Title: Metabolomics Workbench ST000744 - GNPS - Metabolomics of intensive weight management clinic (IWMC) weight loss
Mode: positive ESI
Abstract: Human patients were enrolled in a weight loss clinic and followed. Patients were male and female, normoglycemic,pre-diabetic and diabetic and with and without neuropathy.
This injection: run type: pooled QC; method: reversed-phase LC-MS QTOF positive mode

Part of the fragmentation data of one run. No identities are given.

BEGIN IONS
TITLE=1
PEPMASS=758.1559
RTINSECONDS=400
740.6120 23
185.0762 88
184.0732 999
124.9999 24
END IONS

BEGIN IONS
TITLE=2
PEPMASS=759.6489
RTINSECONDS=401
741.6208 21
371.1017 34
355.0679 26
186.0766 38
185.0759 164
184.0731 999
125.0002 25
END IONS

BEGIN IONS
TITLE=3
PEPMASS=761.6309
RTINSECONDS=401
759.1627 200
578.5217 31
497.3430 46
496.3395 37
185.0742 382
184.9613 62
184.8546 31
184.0718 999
124.9992 103
86.0969 43
END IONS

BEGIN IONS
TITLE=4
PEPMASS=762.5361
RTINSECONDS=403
760.1586 72
385.2761 35
186.0777 197
185.0762 444
184.0732 999
124.9999 35
END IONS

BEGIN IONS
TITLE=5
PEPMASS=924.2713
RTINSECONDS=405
924.2692 999
889.2316 98
503.1102 21
445.1222 123
429.0917 163
371.1005 179
355.0706 190
341.0192 62
281.0502 39
266.9992 23
END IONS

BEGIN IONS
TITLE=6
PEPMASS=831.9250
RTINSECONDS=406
812.6050 128
811.6035 624
810.6035 675
786.5992 129
773.5099 992
772.5629 131
649.5164 999
648.5671 208
627.5345 140
184.0720 416
END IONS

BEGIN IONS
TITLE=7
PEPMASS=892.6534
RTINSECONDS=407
874.6962 41
874.6505 50
834.6074 999
810.5897 62
792.6990 46
526.3310 106
184.0708 116
END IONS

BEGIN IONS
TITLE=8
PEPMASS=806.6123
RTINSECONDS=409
786.6028 861
651.5334 119
503.3505 58
502.3255 81
184.0737 999
124.9986 40
END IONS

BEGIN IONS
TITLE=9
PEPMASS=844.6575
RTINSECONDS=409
844.6458 303
786.6022 999
184.0718 131
END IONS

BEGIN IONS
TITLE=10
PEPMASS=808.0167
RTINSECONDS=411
788.6119 259
787.6053 737
786.6032 585
749.5100 999
625.5203 697
603.5280 151
185.0758 42
184.0737 486
146.9808 55
END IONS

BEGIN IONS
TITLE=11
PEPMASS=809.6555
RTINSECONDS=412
809.6460 999
807.0637 9
791.6451 16
786.6066 13
750.5148 57
749.5082 7
626.5199 40
625.5153 8
604.5412 9
184.0730 301
END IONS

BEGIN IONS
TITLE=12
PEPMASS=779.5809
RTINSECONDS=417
779.5814 999
744.6262 16
721.5950 810
720.5915 52
720.5600 18
638.5609 502
607.5708 53
185.0745 26
184.0725 119
END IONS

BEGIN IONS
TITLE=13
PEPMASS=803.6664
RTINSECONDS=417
745.5902 999
744.5926 76
604.5479 35
413.2657 42
185.0755 41
184.0717 500
END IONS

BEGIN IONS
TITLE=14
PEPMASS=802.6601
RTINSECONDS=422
774.5906 49
770.6024 59
746.6127 42
744.5918 848
442.3052 44
186.0774 56
185.0772 198
184.0721 999
END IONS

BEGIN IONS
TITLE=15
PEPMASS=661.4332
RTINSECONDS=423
661.4391 999
659.3596 33
605.3687 276
549.3129 191
493.2676 52
493.2435 55
493.2060 11
468.3682 11
437.1825 33
381.1387 19
END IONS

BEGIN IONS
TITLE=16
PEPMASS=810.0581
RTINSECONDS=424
808.0353 22
750.5175 30
184.0734 999
END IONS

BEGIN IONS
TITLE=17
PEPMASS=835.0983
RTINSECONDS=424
835.0948 45
776.5304 999
775.5232 547
652.5302 912
651.5308 696
630.5618 62
630.5414 47
629.5461 105
184.0721 190
146.9804 86
END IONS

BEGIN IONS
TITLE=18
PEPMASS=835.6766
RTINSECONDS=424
832.9465 39
776.5283 999
775.5275 71
652.5370 756
651.5338 82
630.5564 149
184.0723 187
146.9810 42
END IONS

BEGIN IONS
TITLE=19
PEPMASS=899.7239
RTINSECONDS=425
899.7108 370
841.6525 26
817.6115 21
812.6166 999
184.0734 93
END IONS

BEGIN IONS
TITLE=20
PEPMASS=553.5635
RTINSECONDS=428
535.5292 999
517.5198 193
505.5183 56
283.2837 108
282.2802 76
265.2727 629
264.2691 595
253.2725 62
252.2693 68
END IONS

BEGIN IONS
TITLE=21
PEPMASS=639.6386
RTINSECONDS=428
622.4160 156
622.3148 999
552.5571 170
534.5299 387
509.1875 130
312.3001 218
311.3081 166
284.2687 362
283.2594 217
88.1124 360
END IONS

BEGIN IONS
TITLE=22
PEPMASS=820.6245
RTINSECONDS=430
820.6270 999
762.6046 691
184.0739 199
END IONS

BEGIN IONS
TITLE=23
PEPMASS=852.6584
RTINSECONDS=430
852.6508 706
794.6046 999
765.6124 24
574.5182 148
184.0726 123
END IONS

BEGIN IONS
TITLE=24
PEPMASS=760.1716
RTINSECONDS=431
742.6298 39
185.0753 118
184.0726 999
124.9994 31
END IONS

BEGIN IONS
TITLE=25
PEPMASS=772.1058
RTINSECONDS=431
762.5878 25
631.5523 129
630.5538 117
185.0765 45
184.0729 999
END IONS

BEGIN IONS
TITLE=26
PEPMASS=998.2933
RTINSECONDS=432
998.2932 999
963.2544 137
519.1352 22
503.1088 70
445.1191 126
429.0875 155
371.1008 197
355.0703 177
341.0186 57
281.0507 52
END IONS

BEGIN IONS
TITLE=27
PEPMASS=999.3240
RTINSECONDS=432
964.2569 964
446.1210 523
445.1200 499
430.0909 505
429.0900 685
372.1016 608
371.1010 999
356.0718 545
355.0707 986
281.0517 320
END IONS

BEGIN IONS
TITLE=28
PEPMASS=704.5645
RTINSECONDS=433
704.5652 999
563.5383 571
340.2933 26
185.0768 26
184.0738 118
END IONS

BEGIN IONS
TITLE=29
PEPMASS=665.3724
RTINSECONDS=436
665.3724 385
623.3298 999
605.3174 521
567.2651 392
511.2071 50
361.0999 45
335.1786 75
279.1183 82
271.2086 69
215.1427 72
END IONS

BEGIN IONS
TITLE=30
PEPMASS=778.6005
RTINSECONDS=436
760.5652 53
637.5576 516
510.2976 67
418.3098 160
392.2934 446
389.3069 48
387.2916 999
361.2754 186
307.3001 38
294.3139 37
END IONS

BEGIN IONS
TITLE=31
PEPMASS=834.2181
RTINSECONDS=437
834.2231 999
775.5808 410
774.5795 142
651.5870 251
650.5831 130
445.1180 211
429.0891 132
371.1020 346
355.0707 280
341.0182 75
END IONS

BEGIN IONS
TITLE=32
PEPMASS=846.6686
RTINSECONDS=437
788.6198 999
184.0733 153
END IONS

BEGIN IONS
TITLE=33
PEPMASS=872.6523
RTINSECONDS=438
872.6597 999
814.6354 247
789.6283 32
785.6517 23
557.3773 10
439.2677 47
421.2593 10
417.3773 11
219.1737 8
184.0724 114
END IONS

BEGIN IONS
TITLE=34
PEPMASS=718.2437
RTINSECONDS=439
603.5267 157
577.5891 199
577.5370 737
559.5643 81
379.2715 40
340.2931 110
339.2898 57
185.0797 85
184.0724 999
124.9987 47
END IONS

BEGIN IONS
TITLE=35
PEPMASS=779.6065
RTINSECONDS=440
761.5652 64
638.5611 703
419.3101 131
418.3102 111
393.2949 326
392.2927 400
388.2920 999
387.2892 771
362.2792 158
361.2735 169
END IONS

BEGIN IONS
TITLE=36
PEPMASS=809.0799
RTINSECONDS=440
784.5975 79
750.5754 809
750.5023 90
749.5647 999
748.5540 78
626.5809 395
626.5150 117
625.5677 796
624.5718 180
184.0731 557
END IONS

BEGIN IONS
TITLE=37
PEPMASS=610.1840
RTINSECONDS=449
610.1866 999
593.5145 52
575.5052 449
400.9866 54
355.0710 460
339.2902 260
311.2583 235
281.0506 108
267.0007 94
221.0843 91
END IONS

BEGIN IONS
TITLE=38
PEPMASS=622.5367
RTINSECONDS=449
622.5365 330
605.6066 52
605.5280 103
605.5051 100
587.5074 999
337.2721 113
327.3004 46
325.2746 100
264.2629 35
263.2307 42
END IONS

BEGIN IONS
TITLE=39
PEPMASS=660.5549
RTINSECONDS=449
660.5496 999
643.5250 587
625.5183 993
363.2897 117
361.2773 66
339.2889 121
337.2736 190
335.2700 45
289.2535 42
287.2389 36
END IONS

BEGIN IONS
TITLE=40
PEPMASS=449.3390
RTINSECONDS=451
449.3384 999
419.8469 17
419.8123 65
419.3430 17
419.3154 217
410.8013 23
410.3007 60
381.1545 16
162.9497 39
59.0618 509
END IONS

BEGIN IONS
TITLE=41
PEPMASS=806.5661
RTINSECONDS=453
806.5717 999
748.6221 301
747.6064 83
747.5030 28
747.4757 17
663.4592 49
623.6222 37
623.5005 30
184.0729 118
143.1530 29
END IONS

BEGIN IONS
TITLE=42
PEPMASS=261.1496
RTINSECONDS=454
261.1516 784
220.0490 90
159.0352 535
140.0009 287
99.9780 546
98.9749 999
END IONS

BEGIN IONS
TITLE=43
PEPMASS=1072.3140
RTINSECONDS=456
1072.3076 999
1037.2703 176
519.1385 32
503.1082 75
445.1197 150
429.0883 150
371.1013 213
355.0698 218
341.0172 65
281.0509 59
END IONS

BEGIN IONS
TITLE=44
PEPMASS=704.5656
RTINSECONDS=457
704.5693 999
563.5470 51
563.5186 20
436.2852 18
392.2927 105
313.2705 238
185.0806 60
184.0718 107
END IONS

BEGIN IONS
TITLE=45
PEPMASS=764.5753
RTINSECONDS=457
764.5707 999
663.4573 107
607.3928 10
579.5330 112
551.3371 25
495.2721 33
439.2169 11
184.0717 28
102.1276 57
101.1097 10
END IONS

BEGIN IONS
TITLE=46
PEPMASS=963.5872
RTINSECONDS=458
963.5734 204
946.7281 133
946.6868 42
928.7106 125
685.4370 999
604.6282 33
604.5949 50
301.1446 24
END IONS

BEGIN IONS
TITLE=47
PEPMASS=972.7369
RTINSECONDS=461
972.7442 999
954.7369 554
912.6872 26
912.6611 76
833.1810 30
648.6389 159
630.6133 437
614.6191 28
612.5895 83
264.2711 83
END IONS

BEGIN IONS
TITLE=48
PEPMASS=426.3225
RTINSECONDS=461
426.3200 999
417.3124 231
405.8213 47
265.2739 19
264.2696 245
222.0198 26
162.9486 145
118.9223 32
118.9165 38
86.0937 38
END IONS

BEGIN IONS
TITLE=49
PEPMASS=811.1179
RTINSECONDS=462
787.6841 54
787.6606 35
752.5875 538
751.5824 999
750.5814 89
628.5923 148
627.5912 608
626.5800 116
185.0791 47
184.0734 292
END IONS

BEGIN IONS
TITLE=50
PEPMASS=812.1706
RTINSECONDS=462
812.1628 296
810.6583 356
809.6543 436
788.6736 350
787.6747 337
776.5902 213
753.5845 400
752.5912 413
628.5999 180
184.0722 999
END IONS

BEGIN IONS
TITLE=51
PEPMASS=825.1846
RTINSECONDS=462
819.6526 60
814.7067 121
814.6781 109
813.6912 186
777.5854 64
766.5491 512
642.5640 59
628.5400 61
185.0750 106
184.0737 999
END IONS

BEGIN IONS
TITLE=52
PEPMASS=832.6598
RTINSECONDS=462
832.6616 999
803.6271 19
803.1464 22
774.6448 432
773.5167 19
649.5101 48
630.6298 21
612.5966 36
517.8428 28
184.0738 86
END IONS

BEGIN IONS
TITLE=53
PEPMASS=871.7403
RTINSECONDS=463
871.7365 169
813.6872 999
812.5656 20
184.0728 161
END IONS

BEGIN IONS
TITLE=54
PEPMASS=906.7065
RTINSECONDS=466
906.7008 536
853.7402 29
853.7143 35
848.6541 999
846.5496 41
184.0732 98
END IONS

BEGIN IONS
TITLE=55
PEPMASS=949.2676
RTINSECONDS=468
949.2704 999
891.6761 11
890.6479 16
889.5981 20
835.6852 10
835.6657 7
742.5399 9
625.6426 10
624.6058 7
59.0614 28
END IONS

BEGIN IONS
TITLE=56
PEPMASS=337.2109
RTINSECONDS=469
337.2154 620
279.1016 35
216.9454 23
161.1005 27
59.0624 999
END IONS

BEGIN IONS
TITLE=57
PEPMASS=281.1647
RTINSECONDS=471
281.1665 205
207.0923 159
206.0916 85
205.0888 37
151.0279 999
150.0254 898
149.0236 487
123.0342 38
122.0294 35
121.0280 50
END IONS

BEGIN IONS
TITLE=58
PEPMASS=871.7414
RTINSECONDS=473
871.7346 252
813.6850 999
811.6712 25
184.0725 138
END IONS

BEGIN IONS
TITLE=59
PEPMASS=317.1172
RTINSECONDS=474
317.1133 999
300.2582 52
256.9636 307
END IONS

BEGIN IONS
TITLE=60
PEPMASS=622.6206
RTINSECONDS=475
622.6146 548
605.6310 227
605.6058 187
604.6346 133
604.6030 999
586.5924 407
577.4904 208
327.0715 59
264.2632 233
236.2352 67
END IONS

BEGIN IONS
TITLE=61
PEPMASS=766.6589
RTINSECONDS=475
766.6524 999
604.6072 54
588.6072 20
586.6199 28
586.5838 53
581.5342 15
264.2677 130
252.2623 27
236.2413 20
184.0742 46
END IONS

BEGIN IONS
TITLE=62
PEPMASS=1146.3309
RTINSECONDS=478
1146.3309 999
1111.2960 157
519.1365 24
503.1100 48
445.1204 113
429.0885 134
371.1015 141
355.0703 147
341.0172 42
281.0497 43
END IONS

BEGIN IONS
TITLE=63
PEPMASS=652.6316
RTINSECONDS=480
652.6344 999
617.5547 191
575.5035 147
547.4728 88
519.4378 70
435.3481 123
407.3277 72
379.2824 254
355.2832 407
59.0632 87
END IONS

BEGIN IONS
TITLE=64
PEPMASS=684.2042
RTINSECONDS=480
684.2040 999
429.0889 357
400.9846 33
355.0702 147
341.0186 220
281.0512 39
266.9993 32
221.0847 65
207.0318 35
147.0646 18
END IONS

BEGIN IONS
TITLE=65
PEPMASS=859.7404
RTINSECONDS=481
801.6827 999
758.5703 21
184.0732 138
END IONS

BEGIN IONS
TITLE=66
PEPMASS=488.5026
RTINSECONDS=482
488.5064 999
471.4773 222
430.3891 69
430.3768 34
303.2928 48
289.2743 212
275.2670 55
107.0717 270
97.0781 49
89.0586 97
END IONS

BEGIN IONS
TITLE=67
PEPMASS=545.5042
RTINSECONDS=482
545.5048 999
527.3518 38
271.2401 18
203.1834 23
177.1711 22
149.1291 20
135.1153 19
105.0653 11
91.0496 5
END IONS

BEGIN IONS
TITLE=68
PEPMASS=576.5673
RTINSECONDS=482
576.5669 999
559.4889 108
558.5678 144
546.5510 89
281.1659 55
280.1526 72
264.2581 50
236.2348 315
224.2344 46
149.0229 81
END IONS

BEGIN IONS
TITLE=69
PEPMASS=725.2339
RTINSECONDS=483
725.2309 259
666.4833 28
665.5313 21
665.5080 51
665.4634 70
643.5257 999
553.3526 27
542.4926 28
413.2706 23
59.0634 25
END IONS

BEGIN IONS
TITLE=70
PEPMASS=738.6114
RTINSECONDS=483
738.6096 999
721.5811 147
678.4664 51
580.5545 51
577.5249 72
551.5032 50
465.3624 38
369.3518 371
369.3351 63
282.2831 92
END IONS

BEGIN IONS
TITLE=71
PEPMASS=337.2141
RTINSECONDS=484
337.2132 499
279.0858 36
59.0621 999
END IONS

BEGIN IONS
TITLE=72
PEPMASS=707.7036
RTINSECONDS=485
707.6940 999
602.5950 119
602.5779 58
429.2421 81
429.2225 28
317.1172 42
262.2583 33
184.0740 32
88.1129 166
59.0620 21
END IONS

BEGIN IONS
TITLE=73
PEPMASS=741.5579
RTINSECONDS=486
741.5470 999
724.5146 20
706.5726 39
659.4829 19
603.5425 27
373.1992 21
355.2034 28
310.2825 59
309.2773 19
59.0636 21
END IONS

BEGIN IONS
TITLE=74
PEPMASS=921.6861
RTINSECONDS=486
921.6782 255
643.5280 999
642.5842 23
301.1414 87
END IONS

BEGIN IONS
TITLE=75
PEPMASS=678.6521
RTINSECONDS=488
678.6491 999
661.5384 91
661.4361 120
601.4918 61
580.5455 101
573.4744 53
545.4514 74
517.4170 50
383.3097 82
381.2961 113
END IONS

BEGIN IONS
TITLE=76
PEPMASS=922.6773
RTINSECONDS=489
922.6779 999
864.6907 82
839.7025 33
837.6766 275
778.6151 32
757.5786 39
644.5753 69
644.5311 231
643.5463 51
643.5186 95
END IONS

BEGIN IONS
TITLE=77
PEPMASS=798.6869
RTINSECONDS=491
798.6818 802
780.6792 999
636.6628 41
636.6248 61
618.6252 376
600.6157 39
588.6085 40
264.2690 161
250.2522 71
184.0715 123
END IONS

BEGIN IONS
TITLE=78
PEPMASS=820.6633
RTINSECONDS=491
815.7104 999
762.6039 813
762.5741 333
761.6371 369
761.5955 80
637.6131 98
187.0835 112
186.0730 168
185.0775 342
184.0731 853
END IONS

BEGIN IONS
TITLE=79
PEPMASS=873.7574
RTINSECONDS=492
873.7537 238
815.7017 999
184.0726 144
END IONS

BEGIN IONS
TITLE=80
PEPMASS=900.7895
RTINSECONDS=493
900.7841 999
897.8233 23
842.7019 42
841.6131 696
829.7059 28
815.6973 42
717.6171 149
695.6345 49
184.0720 32
86.0968 40
END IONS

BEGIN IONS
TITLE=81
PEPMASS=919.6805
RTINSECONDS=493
919.6832 999
838.6882 17
837.6802 850
778.6077 139
654.6084 48
END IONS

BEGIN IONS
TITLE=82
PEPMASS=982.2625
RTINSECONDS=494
982.2609 999
900.6814 17
519.1393 19
445.1188 94
429.0893 65
371.1000 148
355.0700 115
341.0184 40
297.0825 16
281.0513 31
END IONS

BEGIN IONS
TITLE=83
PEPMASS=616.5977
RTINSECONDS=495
616.5972 999
599.3840 12
598.5961 70
581.5042 20
280.2654 11
264.2742 13
264.2627 22
262.2534 105
250.2544 163
238.2570 24
END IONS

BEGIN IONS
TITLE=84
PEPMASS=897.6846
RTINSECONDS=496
839.6843 68
837.6775 999
778.6106 130
654.6185 52
END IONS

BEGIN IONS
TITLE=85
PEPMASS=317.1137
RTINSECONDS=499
317.1152 999
256.9646 172
98.9758 16
85.0633 15
END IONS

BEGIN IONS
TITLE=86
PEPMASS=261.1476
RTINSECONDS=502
160.0363 195
160.0029 366
141.0028 138
140.0033 320
99.9799 248
98.9778 999
97.9942 153
59.0614 89
END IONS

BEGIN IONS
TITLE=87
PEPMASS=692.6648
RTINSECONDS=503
692.6614 645
675.5821 27
675.5391 32
674.6693 27
657.5863 54
630.6183 40
414.2728 999
413.2657 602
302.1450 194
301.1417 288
END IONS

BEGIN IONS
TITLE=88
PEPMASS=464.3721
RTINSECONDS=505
464.3776 999
447.1097 113
434.8335 42
434.3495 83
434.3186 70
429.2667 28
209.0127 29
149.0237 24
88.1143 38
74.0969 449
END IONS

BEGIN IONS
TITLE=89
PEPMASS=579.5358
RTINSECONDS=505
579.5361 999
301.1412 919
END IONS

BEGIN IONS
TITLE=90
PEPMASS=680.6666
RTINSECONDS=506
680.6685 999
663.4556 599
607.3937 195
604.6043 40
575.5060 36
551.3293 133
495.2648 132
383.3148 74
381.3041 79
59.0623 116
END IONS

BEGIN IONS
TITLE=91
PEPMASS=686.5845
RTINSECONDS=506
686.5777 999
669.6082 28
651.5579 19
391.2850 161
385.3310 23
279.1579 53
261.1499 13
205.0847 14
167.0341 14
149.0229 62
END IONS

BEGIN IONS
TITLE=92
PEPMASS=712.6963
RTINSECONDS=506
712.6888 222
695.5975 29
677.5743 999
605.5507 168
413.3283 101
370.3528 31
369.3549 50
339.2938 90
267.2668 52
265.2556 26
END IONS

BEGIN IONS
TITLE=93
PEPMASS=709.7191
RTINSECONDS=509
709.7167 999
676.4971 8
622.6382 21
622.6082 43
604.6069 119
319.1958 12
264.2599 8
236.2399 20
88.1125 155
59.0626 17
END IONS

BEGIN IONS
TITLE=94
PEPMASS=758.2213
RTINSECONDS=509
758.2235 999
503.1089 196
429.0898 140
415.0376 83
355.0710 77
341.0188 112
326.9660 23
281.0513 237
221.0843 53
147.0650 25
END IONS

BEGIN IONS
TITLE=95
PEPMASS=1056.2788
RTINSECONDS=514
1056.2816 999
519.1345 21
503.1186 17
445.1192 93
429.0878 76
371.1014 147
355.0693 109
341.0165 30
281.0545 25
267.0006 15
END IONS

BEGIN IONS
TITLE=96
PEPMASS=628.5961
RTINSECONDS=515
628.6024 999
610.6207 26
593.5519 385
439.3777 19
411.3437 32
383.3187 49
355.2963 24
341.3010 80
327.2879 61
313.2609 16
END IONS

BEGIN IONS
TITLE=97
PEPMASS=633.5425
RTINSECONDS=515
615.6747 70
615.6232 999
601.6008 61
367.3820 84
285.2913 74
284.2896 74
269.3037 72
268.3065 133
267.2803 222
266.2822 372
END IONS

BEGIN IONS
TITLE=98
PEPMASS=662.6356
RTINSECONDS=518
662.6423 289
644.6346 999
626.6295 85
462.3631 49
440.3784 38
439.3862 23
296.2968 22
282.2824 31
278.2845 130
264.2698 186
END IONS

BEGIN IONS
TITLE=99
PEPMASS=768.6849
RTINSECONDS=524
768.6769 999
627.5399 15
579.5291 64
495.4036 106
467.3741 107
369.3501 8
310.3094 22
184.0731 23
89.1176 8
88.1127 68
END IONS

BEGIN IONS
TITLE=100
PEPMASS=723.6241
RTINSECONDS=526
723.6271 999
706.5060 249
663.5418 48
663.4579 454
607.4019 45
551.3306 56
370.3546 89
369.3542 60
323.2404 28
59.0627 121
END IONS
